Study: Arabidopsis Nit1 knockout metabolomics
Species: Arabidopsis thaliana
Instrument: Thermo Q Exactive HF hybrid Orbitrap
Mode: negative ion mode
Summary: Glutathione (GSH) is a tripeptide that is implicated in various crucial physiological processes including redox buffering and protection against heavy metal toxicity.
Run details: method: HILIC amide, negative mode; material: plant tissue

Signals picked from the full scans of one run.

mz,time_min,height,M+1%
97.028,7.63,2.6e5,-
309.113,7.63,1.9e6,14
160.061,7.63,1.8e6,-
146.045,7.63,1.8e6,-
304.068,7.63,1.4e6,-
313.130,7.63,1.4e6,-
326.110,7.63,1.3e6,-
158.045,7.63,9.5e5,-
129.038,7.63,7.9e5,-
177.076,7.63,7.6e5,-
293.099,7.63,5.6e5,-
193.053,7.63,4.1e5,-
301.060,7.63,3.9e5,-
253.056,7.63,3.9e5,-
102.018,7.63,3.3e5,-
124.006,7.63,3.1e5,-
151.292,7.63,2.7e5,-
146.081,7.63,2.6e5,-
188.056,7.64,2.6e6,-
422.026,7.64,2.3e6,12
151.049,7.64,2.3e6,-
195.033,7.64,2.2e6,-
106.980,7.64,1.3e6,-
447.172,7.64,1.1e6,-
174.016,7.64,1.0e6,-
193.071,7.64,9.7e5,-
173.045,7.64,9.5e5,-
315.093,7.64,6.5e5,-
390.054,7.64,5.6e5,-
120.995,7.64,5.2e5,-
321.081,7.64,5.1e5,-
209.049,7.64,5.1e5,-
73.028,7.64,5.0e5,-
401.112,7.64,4.3e5,-
204.087,7.64,4.0e5,-
403.146,7.64,3.9e5,-
218.067,7.64,3.8e5,-
351.157,7.64,3.4e5,-
233.030,7.64,3.3e5,-
202.018,7.64,2.9e5,-
373.136,7.64,2.7e5,-
376.038,7.64,2.7e5,-
193.035,7.65,1.5e6,-
172.097,7.65,1.5e6,-
182.990,7.65,1.5e6,-
149.010,7.65,1.2e6,-
341.073,7.65,1.0e6,-
144.029,7.65,8.6e5,-
361.067,7.65,6.7e5,23
357.083,7.65,5.4e5,-
219.051,7.65,5.2e5,-
189.076,7.65,4.4e5,-
117.018,7.65,3.9e5,-
144.065,7.65,3.2e5,-
177.887,7.65,3.2e5,-
426.162,7.65,3.1e5,-
172.230,7.65,3.0e5,-
501.125,7.65,2.9e5,-
356.048,7.65,2.9e5,-
87.007,7.65,3.7e6,-
295.067,7.65,2.8e6,11
325.078,7.65,2.6e6,16
145.013,7.65,2.6e6,-
238.036,7.65,2.5e6,11
122.024,7.65,1.9e6,-
142.050,7.65,8.2e5,-
351.057,7.65,7.5e5,-
216.051,7.65,7.3e5,-
167.020,7.65,6.4e5,-
217.029,7.65,5.8e5,-
216.087,7.65,4.6e5,-
160.024,7.65,3.3e5,-
158.082,7.65,3.1e5,-
309.047,7.66,2.6e6,10
129.018,7.66,2.5e6,-
163.024,7.66,8.1e5,-
194.049,7.66,6.2e5,-
132.029,7.66,4.2e5,-
355.089,7.66,4.0e5,-
222.983,7.66,3.6e5,-
179.100,7.66,3.5e5,-
401.037,7.66,3.2e5,-
122.975,7.66,3.0e5,-
134.907,7.66,2.9e5,-
215.032,7.67,2.4e6,-
239.059,7.67,1.7e6,-
360.114,7.67,1.7e6,6
72.992,7.67,9.1e5,-
338.110,7.67,7.7e5,-
260.003,7.67,6.5e5,-
303.036,7.67,5.1e5,-
126.019,7.67,4.6e5,-
419.047,7.67,3.3e5,-
359.120,7.68,3.2e6,-
233.080,7.68,8.5e5,-
165.040,7.68,6.3e5,-
254.015,7.68,5.4e5,-
361.055,7.68,3.5e5,-
146.965,7.68,2.9e6,-
209.066,7.68,2.7e6,7
